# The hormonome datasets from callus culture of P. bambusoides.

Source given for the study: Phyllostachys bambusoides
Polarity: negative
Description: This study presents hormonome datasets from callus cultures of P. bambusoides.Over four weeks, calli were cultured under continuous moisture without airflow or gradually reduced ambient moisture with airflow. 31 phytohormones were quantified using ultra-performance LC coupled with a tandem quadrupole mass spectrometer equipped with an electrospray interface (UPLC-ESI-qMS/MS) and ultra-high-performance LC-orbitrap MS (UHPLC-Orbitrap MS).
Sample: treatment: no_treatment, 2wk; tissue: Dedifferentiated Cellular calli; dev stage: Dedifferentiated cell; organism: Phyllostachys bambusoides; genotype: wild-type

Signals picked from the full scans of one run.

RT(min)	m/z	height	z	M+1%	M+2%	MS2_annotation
7.93	137.036	3.8e3	-	-	-
7.94	140.986	4.4e4	-	-	-
7.98	136.974	1.2e3	-	-	-
7.99	140.986	4.1e4	-	-	-
8.00	136.992	3.1e3	-	-	-
8.02	137.044	1.1e3	-	-	-
8.04	141.050	6.1e5	-	-	-
8.04	137.061	4.0e3	-	-	-
8.04	137.020	1.7e3	-	-	-
8.06	137.036	3.9e3	-	-	-
8.08	140.983	9.6e2	-	-	-
8.11	137.024	1.8e5	-	-	-	C7H5O3-
8.12	141.039	7.0e2	-	-	-
8.15	140.986	4.3e4	-	-	-
8.18	141.092	1.6e4	-	-	-
8.19	141.056	1.0e4	-	-	-
8.21	140.986	4.7e4	-	-	-
8.21	141.019	1.8e4	-	-	-
8.24	137.061	3.7e3	-	-	-
8.27	137.097	2.2e3	-	-	-
8.37	140.986	3.7e4	-	-	-
8.37	137.036	3.5e3	-	-	-
8.37	137.061	2.6e3	-	-	-
8.38	141.056	1.3e4	-	-	-
8.40	140.986	4.0e4	-	-	-
8.45	136.991	2.3e3	-	-	-
8.45	140.986	4.7e4	-	-	-
8.46	136.999	1.4e3	-	-	-
8.48	137.049	1.7e3	-	-	-
8.49	137.052	1.3e3	-	-	-
8.53	141.050	5.5e3	-	-	-
8.54	137.097	7.9e2	-	-	-
8.54	141.067	8.1e2	-	-	-
8.56	137.036	3.2e3	-	-	-
8.60	140.986	4.8e4	-	-	-
8.62	141.092	2.1e4	-	-	-
8.63	141.050	4.3e3	-	-	-
8.66	140.994	6.4e2	-	-	-
8.68	136.991	2.8e3	-	-	-
8.69	137.044	1.2e3	-	-	-
8.73	347.162	2.6e5	-	-	-
8.74	347.118	6.5e4	-	-	-
8.74	349.059	1.4e3	-	-	-
8.77	349.070	2.2e3	-	-	-
8.81	349.124	4.0e3	-	-	-
8.81	349.024	3.6e3	-	-	-
8.81	347.172	8.3e5	-	-	-
8.82	349.105	1.3e4	-	-	-
8.83	349.177	4.7e4	-	-	-
8.84	349.115	1.9e4	-	-	-
8.87	347.162	6.8e4	-	-	-
8.88	347.089	2.6e5	-	-	-
8.89	349.151	4.5e5	-	-	-
8.93	347.199	1.3e3	-	-	-
8.96	347.145	2.3e3	-	-	-
9.00	349.013	2.1e3	-	-	-
9.04	347.190	2.2e4	-	-	-
9.05	347.126	4.5e4	-	-	-
9.06	349.163	2.6e6	-	-	-
9.11	347.081	1.5e4	-	-	-
9.12	349.177	1.1e4	-	-	-
9.15	347.172	3.2e5	-	-	-
9.19	347.199	1.4e3	-	-	-
9.21	347.007	1.7e3	-	-	-
9.22	349.094	3.1e5	-	-	-
9.22	349.187	1.1e5	-	-	-
9.32	346.961	3.3e3	-	-	-
9.33	347.198	2.5e3	-	-	-
9.38	347.126	2.7e4	-	-	-
9.42	349.141	2.7e4	-	-	-
9.42	347.135	5.6e5	-	-	-
9.42	346.995	8.7e4	-	-	-
9.48	347.118	1.6e4	-	-	-
9.48	347.099	4.6e3	-	-	-
9.58	178.958	7.8e2	-	-	-
9.59	179.030	7.2e2	-	-	-
9.60	179.083	2.2e3	-	-	-
9.60	179.108	2.1e3	-	-	-
9.65	179.088	6.4e4	-	-	-
9.69	174.049	1.3e3	-	-	-
9.70	178.958	1.2e3	-	-	-
9.70	179.066	6.0e2	-	-	-
9.73	179.119	3.6e3	-	-	-
9.73	179.030	6.9e2	-	-	-
9.84	179.046	2.4e3	-	-	-
9.84	174.085	1.2e5	-	-	-
9.90	174.122	1.0e4	-	-	-
9.93	179.056	5.7e3	-	-	-
9.93	173.926	7.5e2	-	-	-
9.94	174.097	2.8e3	-	-	-
9.98	178.978	3.2e4	-	-	-
10.05	178.943	6.5e2	-	-	-
10.08	179.035	1.6e5	-	-	-
10.12	173.926	6.7e2	-	-	-
10.13	179.048	6.0e4	-	-	-
10.16	174.097	7.9e2	-	-	-
10.19	174.041	2.4e3	-	-	-
10.23	179.002	1.6e3	-	-	-
10.24	179.010	1.1e4	-	-	-
10.29	179.119	4.8e3	-	-	-
10.30	174.097	3.1e3	-	-	-
10.39	174.122	5.9e3	-	-	-
10.40	173.995	9.4e2	-	-	-
10.41	174.020	1.8e3	-	-	-
10.42	174.049	1.3e3	-	-	-
10.44	179.072	4.5e4	-	-	-
10.52	179.030	7.4e2	-	-	-
10.56	179.078	2.3e3	-	-	-
10.59	179.079	5.4e3	-	-	-
10.59	179.094	3.7e3	-	-	-
10.59	174.028	1.0e3	-	-	-
10.61	173.995	9.0e2	-	-	-
10.62	179.088	8.3e5	-	-	-
10.64	179.099	1.5e3	-	-	-
10.65	174.085	6.0e4	-	-	-
10.70	174.110	1.3e3	-	-	-
10.71	178.994	4.0e3	-	-	-
10.75	174.056	5.5e3	-	-	-
10.86	174.077	7.8e2	-	-	-
10.86	179.083	6.9e2	-	-	-
10.87	173.995	1.0e3	-	-	-
10.89	179.075	1.3e3	-	-	-
11.02	174.110	2.7e3	-	-	-
11.03	179.072	5.4e5	-	-	-
11.05	174.122	2.0e4	-	-	-
11.06	179.061	2.5e3	-	-	-
11.09	179.064	2.4e3	-	-	-
11.12	174.085	2.5e4	-	-	-
11.14	174.049	1.1e3	-	-	-
11.15	173.926	8.1e2	-	-	-
11.17	178.943	1.0e3	-	-	-
11.18	174.078	4.5e3	-	-	-
11.23	174.122	2.2e4	-	-	-
11.23	179.072	4.7e5	-	-	-
11.26	179.081	2.2e3	-	-	-
11.26	178.958	1.0e3	-	-	-
11.27	179.087	1.2e3	-	-	-
11.32	178.943	7.4e2	-	-	-
11.37	178.999	4.9e3	-	-	-
11.37	179.043	5.2e3	-	-	-
11.40	174.077	8.3e2	-	-	-
11.40	179.035	9.3e5	-	-	-
11.52	263.140	1.4e3	-	-	-
11.52	269.123	2.6e3	-	-	-
11.59	263.112	1.3e4	-	-	-
11.66	263.093	6.8e4	-	-	-
11.71	269.115	1.3e3	-	-	-
11.72	263.104	1.3e4	-	-	-
11.75	269.123	4.2e3	-	-	-
11.76	263.042	1.2e3	-	-	-
11.78	269.006	1.2e3	-	-	-
11.81	263.140	1.7e3	-	-	-
11.83	269.059	2.6e3	-	-	-
11.86	263.069	2.2e3	-	-	-
11.88	269.114	9.3e2	-	-	-
11.89	263.077	9.2e3	-	-	-
11.89	263.069	1.3e3	-	-	-
11.89	269.044	1.7e3	-	-	-
11.93	269.067	2.6e3	-	-	-
12.01	269.249	2.2e3	-	-	-
12.04	263.093	3.6e4	-	-	-
12.06	269.167	1.0e4	-	-	-
12.14	269.116	3.2e3	-	-	-
12.14	269.006	9.7e2	-	-	-
12.15	263.129	1.6e4	-	-	-
12.16	269.123	1.9e3	-	-	-
12.19	263.113	8.9e3	-	-	-
12.20	269.103	2.8e5	-	-	-
12.20	263.140	1.5e3	-	-	-
12.20	263.122	1.3e3	-	-	-
12.25	263.042	1.4e3	-	-	-
12.28	269.176	1.9e4	-	-	-
12.29	262.935	1.2e3	-	-	-
12.31	269.123	3.9e3	-	-	-
12.31	269.249	1.4e3	-	-	-
12.33	269.023	2.0e3	-	-	-
12.34	263.150	4.0e5	-	-	-
12.34	269.059	3.0e3	-	-	-
12.38	269.212	6.7e3	-	-	-
12.39	263.050	1.1e3	-	-	-
12.40	269.094	8.5e3	-	-	-
12.42	269.045	5.4e3	-	-	-
12.43	269.159	6.5e3	-	-	-
12.47	263.104	7.8e5	-	-	-
12.47	269.006	1.1e3	-	-	-
12.49	269.151	3.1e3	-	-	-
12.49	263.140	2.4e3	-	-	-
12.53	269.059	2.4e3	-	-	-
12.61	263.093	1.4e6	-	-	-
12.62	269.249	1.3e3	-	-	-
12.69	269.249	1.3e3	-	-	-
12.70	269.059	3.0e3	-	-	-
12.71	269.150	1.0e4	-	-	-
12.71	269.082	2.1e3	-	-	-
12.75	269.046	2.3e3	-	-	-
12.75	269.123	1.1e3	-	-	-
12.76	269.249	1.5e3	-	-	-
12.76	263.140	1.1e3	-	-	-
12.77	269.067	2.6e3	-	-	-
12.77	269.006	1.2e3	-	-	-
12.80	263.150	1.8e4	-	-	-
12.85	269.068	2.0e3	-	-	-
12.88	269.124	1.1e3	-	-	-
12.88	263.129	6.4e4	-	-	-
12.90	269.176	2.3e4	-	-	-
12.93	269.159	1.6e3	-	-	-
12.94	269.006	1.2e3	-	-	-
12.96	262.976	1.2e3	-	-	-
12.98	269.103	5.7e4	-	-	-
13.02	262.935	1.5e3	-	-	-
13.02	263.140	1.1e3	-	-	-
13.04	269.067	2.4e3	-	-	-
13.04	263.069	2.0e3	-	-	-
13.06	263.177	1.8e3	-	-	-
13.07	269.167	1.3e6	-	-	-
13.12	269.175	1.8e4	-	-	-
13.12	263.129	3.3e5	-	-	-
13.13	269.082	3.5e3	-	-	-
13.17	269.249	1.5e3	-	-	-
13.17	269.046	5.3e3	-	-	-
13.20	263.025	5.6e3	-	-	-
13.21	269.140	1.3e5	-	-	-
13.22	262.935	1.0e3	-	-	-
13.24	269.059	2.1e3	-	-	-
13.26	269.124	3.1e3	-	-	-
13.27	269.088	1.4e4	-	-	-
13.28	263.035	1.9e3	-	-	-
13.30	268.999	6.2e4	-	-	-
13.31	263.041	1.4e3	-	-	-
13.33	269.082	1.2e3	-	-	-
13.38	269.067	2.6e3	-	-	-
13.38	269.006	1.1e3	-	-	-
13.41	269.129	1.4e3	-	-	-
13.43	269.159	3.2e3	-	-	-
13.44	269.130	1.4e3	-	-	-
13.44	263.069	1.7e3	-	-	-
13.44	262.976	1.3e3	-	-	-
13.44	263.041	1.3e3	-	-	-
13.46	269.167	2.6e3	-	-	-
13.47	263.140	1.3e3	-	-	-
13.49	263.035	2.0e3	-	-	-
13.52	263.056	4.3e3	-	-	-
13.53	263.140	9.8e2	-	-	-
13.54	268.999	2.8e4	-	-	-
13.56	269.151	1.5e3	-	-	-
13.58	263.077	8.6e3	-	-	-
13.58	269.167	1.7e3	-	-	-
13.58	263.042	1.9e3	-	-	-
13.62	263.069	1.3e3	-	-	-
13.67	262.976	1.5e3	-	-	-
13.68	269.067	1.7e3	-	-	-
13.69	269.006	9.8e2	-	-	-
13.69	262.935	2.0e3	-	-	-
13.69	263.042	1.2e3	-	-	-
13.72	269.115	2.2e3	-	-	-
13.73	262.988	1.4e4	-	-	-
13.74	269.094	2.5e3	-	-	-
13.76	269.151	1.8e3	-	-	-
13.77	262.935	1.6e3	-	-	-
13.78	269.067	2.2e3	-	-	-
13.82	263.140	2.3e3	-	-	-
13.83	263.068	1.9e3	-	-	-
13.86	262.935	1.8e3	-	-	-
13.87	269.082	2.8e4	-	-	-
13.89	269.176	2.3e4	-	-	-
13.90	263.140	1.9e3	-	-	-
13.91	269.035	2.2e3	-	-	-
13.94	262.976	8.4e2	-	-	-
13.97	269.249	1.2e3	-	-	-
13.98	269.059	3.2e3	-	-	-
14.00	262.934	2.0e3	-	-	-
14.02	269.123	2.5e3	-	-	-
14.07	263.150	7.9e3	-	-	-
14.09	268.999	1.2e4	-	-	-
14.09	263.140	2.3e3	-	-	-
14.10	263.035	1.8e3	-	-	-
14.12	269.249	1.3e3	-	-	-
14.15	269.006	1.2e3	-	-	-
14.16	263.087	1.6e3	-	-	-
14.17	269.249	1.3e3	-	-	-
14.22	263.068	1.6e3	-	-	-
14.24	269.067	1.8e3	-	-	-
14.24	269.025	9.0e2	-	-	-
14.26	263.035	1.9e3	-	-	-
14.27	269.176	2.3e5	-	-	-
14.29	263.177	2.1e3	-	-	-
14.32	263.104	1.1e4	-	-	-
14.38	262.935	2.2e3	-	-	-
14.38	269.017	2.2e3	-	-	-
14.40	269.129	1.3e3	-	-	-
14.42	269.059	1.3e3	-	-	-
14.43	268.999	2.5e3	-	-	-
14.43	263.006	3.4e4	-	-	-
14.48	269.082	1.7e3	-	-	-
14.48	269.249	1.2e3	-	-	-
14.49	269.067	1.8e3	-	-	-
14.54	214.036	9.0e2	-	-	-
14.56	209.101	8.8e2	-	-	-
14.57	214.072	1.5e3	-	-	-
14.59	214.153	1.5e3	-	-	-
14.60	208.985	1.6e3	-	-	-
14.61	209.155	1.2e3	-	-	-
14.62	214.117	7.0e4	-	-	-
14.65	209.077	1.5e3	-	-	-
14.70	209.057	1.3e3	-	-	-
14.70	209.155	1.0e3	-	-	-
14.70	214.145	1.3e6	-	-	-
14.77	209.155	8.6e2	-	-	-
14.79	213.952	1.1e3	-	-	-
14.83	209.067	1.2e4	-	-	-
14.85	214.150	2.5e3	-	-	-
14.85	214.063	1.4e3	-	-	-
14.90	209.102	3.7e4	-	-	-
14.95	214.109	4.7e4	-	-	-
14.98	209.155	1.1e3	-	-	-
14.99	209.014	1.7e3	-	-	-
15.03	214.003	1.5e3	-	-	-
15.04	214.063	1.6e3	-	-	-
15.04	214.080	1.0e3	-	-	-
15.04	214.072	9.9e2	-	-	-
15.05	209.009	3.3e3	-	-	-
15.10	209.082	2.8e4	-	-	-
15.15	209.155	1.4e3	-	-	-
15.16	214.117	3.3e4	-	-	-
15.20	209.102	1.1e3	-	-	-
15.20	214.149	1.0e6	-	-	-
15.20	209.013	1.2e3	-	-	-
15.24	209.119	2.3e4	-	-	-
15.25	214.110	1.7e3	-	-	-
15.27	213.952	1.2e3	-	-	-
15.30	214.081	1.2e3	-	-	-
15.32	214.063	1.8e3	-	-	-
15.33	214.146	9.7e3	-	-	-
15.37	214.080	8.1e2	-	-	-
15.38	209.155	1.4e3	-	-	-
15.39	209.014	1.3e3	-	-	-
15.40	214.063	1.5e3	-	-	-
15.40	214.091	1.3e3	-	-	-
15.44	214.150	3.3e4	-	-	-
15.47	209.005	6.5e3	-	-	-
15.48	214.036	6.6e2	-	-	-
15.49	209.014	1.4e3	-	-	-
15.50	209.021	1.1e3	-	-	-
15.52	209.155	1.8e3	-	-	-
15.54	209.101	6.2e2	-	-	-
15.58	209.094	5.8e3	-	-	-
15.59	214.081	7.6e2	-	-	-
15.60	214.003	1.9e3	-	-	-
15.62	214.072	1.6e3	-	-	-
15.63	208.985	2.2e3	-	-	-
15.72	209.014	1.3e3	-	-	-
15.74	214.063	2.1e3	-	-	-
15.76	209.155	1.5e3	-	-	-
15.89	213.952	1.1e3	-	-	-
15.91	214.003	2.0e3	-	-	-
15.93	214.154	1.3e3	-	-	-
15.93	209.102	6.2e4	-	-	-
15.95	213.952	9.1e2	-	-	-
15.95	214.036	9.0e2	-	-	-
16.00	214.182	1.5e3	-	-	-
16.00	209.014	1.4e3	-	-	-
16.01	214.072	1.1e3	-	-	-
16.07	209.057	1.8e3	-	-	-
16.07	209.155	1.0e3	-	-	-
16.07	214.036	1.1e3	-	-	-
16.07	214.081	8.3e2	-	-	-
16.09	214.154	1.1e3	-	-	-
16.11	209.072	4.2e3	-	-	-
16.14	209.082	4.2e5	-	-	-
16.14	209.101	1.3e5	-	-	-
16.17	214.109	2.3e3	-	-	-
16.17	214.081	1.1e3	-	-	-
16.19	209.057	1.7e3	-	-	-
16.20	214.072	1.0e3	-	-	-
16.22	209.014	1.2e3	-	-	-
16.24	214.072	1.4e3	-	-	-
16.25	209.155	1.2e3	-	-	-
16.33	214.072	8.6e2	-	-	-
16.33	214.003	2.0e3	-	-	-
16.36	214.153	1.4e3	-	-	-
16.37	209.013	1.4e3	-	-	-
16.38	214.072	9.6e2	-	-	-
16.41	214.003	1.7e3	-	-	-
16.45	208.985	1.8e3	-	-	-
16.45	214.153	2.0e3	-	-	-
16.47	208.936	1.0e3	-	-	-
16.47	209.021	8.1e2	-	-	-
16.48	214.145	8.7e4	-	-	-
16.51	214.088	1.3e3	-	-	-
16.52	214.072	1.5e3	-	-	-
16.53	209.101	1.1e3	-	-	-
16.54	214.080	7.4e2	-	-	-
16.55	214.036	9.3e2	-	-	-
16.57	209.057	1.6e3	-	-	-
16.60	209.101	1.4e3	-	-	-
16.62	214.063	2.4e3	-	-	-
16.64	209.013	1.6e3	-	-	-
16.66	214.080	1.0e3	-	-	-
16.66	209.155	7.1e2	-	-	-
16.68	214.072	1.1e3	-	-	-
